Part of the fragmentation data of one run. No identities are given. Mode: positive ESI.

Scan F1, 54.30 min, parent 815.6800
strong (>30%): 184.005
medium (5-30%): 185.017 630.579 796.709 797.707
weak (<5%): 185.996

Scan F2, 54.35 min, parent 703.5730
strong (>30%): 184.014 364.221
medium (5-30%): 339.249 340.250 365.209 685.571

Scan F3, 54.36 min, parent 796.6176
strong (>30%): 184.021 655.614 737.574
medium (5-30%): 736.677
weak (<5%): 185.032 613.695 616.665 738.304 753.574 779.534 796.611

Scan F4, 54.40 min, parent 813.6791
strong (>30%): 184.062
medium (5-30%): 628.615 795.709

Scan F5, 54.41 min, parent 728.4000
strong (>30%): 352.350 390.287 392.308 711.224
medium (5-30%): 333.348 334.345 337.270 339.293 341.974 343.071 351.350 353.349 354.377 364.264 668.575 669.508 685.608 709.981

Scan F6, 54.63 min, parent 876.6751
strong (>30%): 183.997 577.548 735.695
medium (5-30%): 603.534 691.775 745.680 859.714 876.677
weak (<5%): 592.508 759.679

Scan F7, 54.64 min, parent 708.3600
strong (>30%): 184.011 185.006 567.603
medium (5-30%): 186.020 397.457 565.605 566.673 652.314 690.751
weak (<5%): 398.441 584.609 610.666 663.518

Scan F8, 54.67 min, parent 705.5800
strong (>30%): 184.009
medium (5-30%): 184.992 392.296 393.281 687.577
weak (<5%): 364.245 365.269 564.532 579.403

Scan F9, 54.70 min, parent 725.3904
strong (>30%): 351.322 708.369
medium (5-30%): 333.304 339.968 707.744

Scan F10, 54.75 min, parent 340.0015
strong (>30%): 247.211 265.197 276.020 304.335 322.303
medium (5-30%): 97.122 109.068 121.049 135.056 149.098 163.086 248.213 263.104 266.240 283.202 284.151 323.317 325.109

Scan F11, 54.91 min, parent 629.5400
strong (>30%): 262.203 341.291 342.276 611.628
medium (5-30%): 263.211 264.233 265.237 271.202 289.291 343.300 345.252 377.249 384.324 412.335 468.405 599.632 610.618 612.602

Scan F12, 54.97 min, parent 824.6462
strong (>30%): 184.009 683.636
medium (5-30%): 551.550 639.565 765.577
weak (<5%): 625.524 643.697 644.740 764.622

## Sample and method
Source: Homo sapiens
Mass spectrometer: LTQ Orbitrap Velos
Preparation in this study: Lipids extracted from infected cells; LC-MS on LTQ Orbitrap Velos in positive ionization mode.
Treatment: mock infection
Dose: MOI 5
Time: 0 h post-infection
Strain: 2B4
Method: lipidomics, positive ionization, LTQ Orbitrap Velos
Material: cells
Title: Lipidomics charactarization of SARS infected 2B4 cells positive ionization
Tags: proteomics
